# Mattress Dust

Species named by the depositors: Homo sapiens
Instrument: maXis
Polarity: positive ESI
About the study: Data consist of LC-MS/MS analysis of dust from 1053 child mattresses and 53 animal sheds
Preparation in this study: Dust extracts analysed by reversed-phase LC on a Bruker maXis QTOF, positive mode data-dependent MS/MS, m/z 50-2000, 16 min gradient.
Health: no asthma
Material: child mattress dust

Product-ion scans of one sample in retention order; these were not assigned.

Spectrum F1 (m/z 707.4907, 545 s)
707.340:26 707.491:999

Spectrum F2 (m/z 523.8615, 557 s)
133.085:999 166.088:448 177.111:887 327.205:487 333.188:468

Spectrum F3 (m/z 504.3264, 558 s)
133.084:47 144.074:56 177.112:74 178.118:30 221.142:45 331.172:35 333.186:80 377.213:55 481.266:38 501.370:36 504.326:999

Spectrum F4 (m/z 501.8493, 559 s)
133.087:544 134.092:223 144.077:999 166.089:463 175.099:242 177.114:650 188.102:204 221.139:341 289.160:212 333.188:548 377.213:470 378.213:258 419.221:188

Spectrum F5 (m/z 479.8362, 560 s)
133.085:999 144.073:493 166.091:397 177.113:661 289.164:204 331.171:182 333.184:203 377.215:432 399.262:189 419.227:216 427.312:211 429.284:287 437.238:371

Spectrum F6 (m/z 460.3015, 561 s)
133.084:70 166.088:45 177.110:71 178.118:56 333.190:53 421.242:46 429.299:41 457.791:44 458.350:39 460.300:999

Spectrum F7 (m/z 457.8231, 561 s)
133.087:999 134.090:275 144.077:338 166.091:323 177.112:590 377.218:555

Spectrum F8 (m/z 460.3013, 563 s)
133.084:157 177.112:105 333.187:166 460.300:999

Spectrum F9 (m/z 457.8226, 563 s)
144.076:742 166.092:880 177.115:835 377.218:999

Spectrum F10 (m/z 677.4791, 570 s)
677.479:999

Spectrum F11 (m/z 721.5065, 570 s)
133.083:17 721.506:999

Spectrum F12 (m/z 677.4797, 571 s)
677.348:6 677.481:999

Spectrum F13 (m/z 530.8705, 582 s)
124.082:367 133.084:632 144.078:887 166.087:284 177.111:999 221.137:458 333.186:370 377.212:505 413.292:354 421.238:370

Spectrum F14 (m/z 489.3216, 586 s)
133.086:38 144.075:77 166.087:35 177.112:54 221.138:66 289.162:42 377.210:61 421.237:88 422.249:37 471.332:36 481.259:49 489.321:999

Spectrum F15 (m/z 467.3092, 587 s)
133.086:93 333.196:85 377.219:156 467.310:999

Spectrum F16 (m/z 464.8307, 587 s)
133.083:824 144.074:874 177.113:999 333.191:500 375.196:491 421.240:529 437.231:758

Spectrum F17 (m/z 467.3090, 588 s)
133.084:168 144.074:92 289.158:124 333.191:84 467.307:999

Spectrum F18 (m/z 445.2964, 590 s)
445.292:999 445.794:365

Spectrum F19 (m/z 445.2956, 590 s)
437.238:232 442.778:226 443.341:206 445.294:999

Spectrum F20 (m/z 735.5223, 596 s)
735.521:999

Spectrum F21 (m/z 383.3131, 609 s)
338.379:47 368.393:107 383.313:999

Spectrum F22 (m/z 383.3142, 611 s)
212.240:55 338.375:55 368.386:85 383.312:999

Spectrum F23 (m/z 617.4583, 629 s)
617.460:999

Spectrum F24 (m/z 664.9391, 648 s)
144.075:115 166.087:109 177.112:125 188.105:142 377.213:78 664.938:999

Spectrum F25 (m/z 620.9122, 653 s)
144.073:108 166.090:68 177.113:76 210.119:62 377.214:60 620.909:999

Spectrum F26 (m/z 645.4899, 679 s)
643.472:47 645.490:999

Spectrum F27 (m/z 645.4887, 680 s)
643.473:311 645.486:999

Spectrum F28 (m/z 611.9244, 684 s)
255.234:165 283.264:736 284.266:231 311.295:164 312.292:82 429.275:93 611.922:999

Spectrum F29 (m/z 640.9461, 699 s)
640.441:999 640.945:712

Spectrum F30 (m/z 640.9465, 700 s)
173.153:172 640.945:999
